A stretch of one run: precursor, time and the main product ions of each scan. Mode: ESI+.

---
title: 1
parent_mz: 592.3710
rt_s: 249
mz_array: [76.0823,246.0855,316.0922,342.1612,345.1341,431.6633,492.3454,492.3681,553.0109,592.3658]
intensity_array: [10.8,12.3,8.7,9.2,9.4,9.0,13.7,19.7,24.1,100.0]

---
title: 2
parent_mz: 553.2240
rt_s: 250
mz_array: [124.1084,228.1600,319.1401,392.1913,424.2060,453.1846,486.6596,495.2539,515.3125,536.2994]
intensity_array: [58.7,73.0,65.0,79.4,93.6,93.6,61.9,100.0,92.0,71.4]

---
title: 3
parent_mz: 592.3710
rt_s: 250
mz_array: [263.0504,308.1358,412.9972,492.3640,493.3834,525.2905,575.3147,575.3477,577.1520,592.3734]
intensity_array: [12.4,8.8,8.1,38.4,9.4,11.6,9.2,9.2,10.7,100.0]

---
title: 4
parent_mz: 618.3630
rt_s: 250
mz_array: [133.0938,190.0764,191.0416,197.1007,217.1406,461.0724,473.8625,558.3470,559.3430,600.3510]
intensity_array: [57.5,49.4,51.7,41.4,81.6,50.6,49.4,100.0,58.7,42.6]

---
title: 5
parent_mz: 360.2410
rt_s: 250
mz_array: [95.0873,98.1015,207.0957,223.0184,257.1097,261.1609,262.1464,279.1768,288.2413,306.2460]
intensity_array: [68.6,65.5,98.2,75.7,68.6,67.5,95.2,100.0,65.5,93.2]

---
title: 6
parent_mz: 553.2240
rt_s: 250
mz_array: [141.1147,149.0333,207.0661,339.1276,346.1824,438.2447,474.1854,495.2357,495.2500,536.3231]
intensity_array: [69.5,62.6,46.7,47.8,47.8,46.7,83.1,51.5,100.0,53.5]

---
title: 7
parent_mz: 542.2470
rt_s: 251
mz_array: [114.0906,184.0750,227.1861,229.1238,341.2498,349.1159,359.2669,450.2257,455.1594,471.3517]
intensity_array: [74.7,52.9,73.6,62.1,56.3,50.6,54.0,100.0,49.4,66.7]

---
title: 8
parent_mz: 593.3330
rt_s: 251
mz_array: [127.0788,322.2134,328.0385,525.2922,525.3095,540.3004,575.3242,576.2354,576.2817,576.3047]
intensity_array: [55.1,96.6,43.2,50.0,39.0,46.6,61.9,100.0,86.5,47.9]

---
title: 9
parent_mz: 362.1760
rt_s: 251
mz_array: [185.0858,189.1096,192.0743,205.9875,207.0573,229.1387,234.1735,263.1313,280.1560,345.1743]
intensity_array: [55.2,80.5,100.0,63.2,49.5,54.0,72.9,50.6,74.7,64.2]

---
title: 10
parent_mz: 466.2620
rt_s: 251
mz_array: [187.0712,223.1930,228.1624,246.1501,266.8824,293.1815,354.0820,389.0471,407.2568,412.1108]
intensity_array: [94.5,85.2,81.5,74.1,75.9,83.4,88.9,74.1,79.7,100.0]

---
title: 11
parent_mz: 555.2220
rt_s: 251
mz_array: [185.0992,268.1301,326.1693,354.2502,390.2273,452.3230,473.1386,473.1708,522.2755,546.2328]
intensity_array: [98.6,72.9,72.9,74.3,77.2,100.0,84.2,91.4,75.7,81.4]

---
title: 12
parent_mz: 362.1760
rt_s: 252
mz_array: [121.0711,123.0782,137.0538,138.0393,152.0826,237.1143,243.1732,301.1014,305.1505,317.0471]
intensity_array: [70.7,80.0,61.3,100.0,66.7,64.0,62.7,72.0,57.3,66.2]

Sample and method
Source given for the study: cover crops
Preparation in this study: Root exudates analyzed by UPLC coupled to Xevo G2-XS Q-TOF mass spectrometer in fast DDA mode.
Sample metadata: material: root exudate
Dataset: CoverCrop RootExudates LCMS/MS DDA
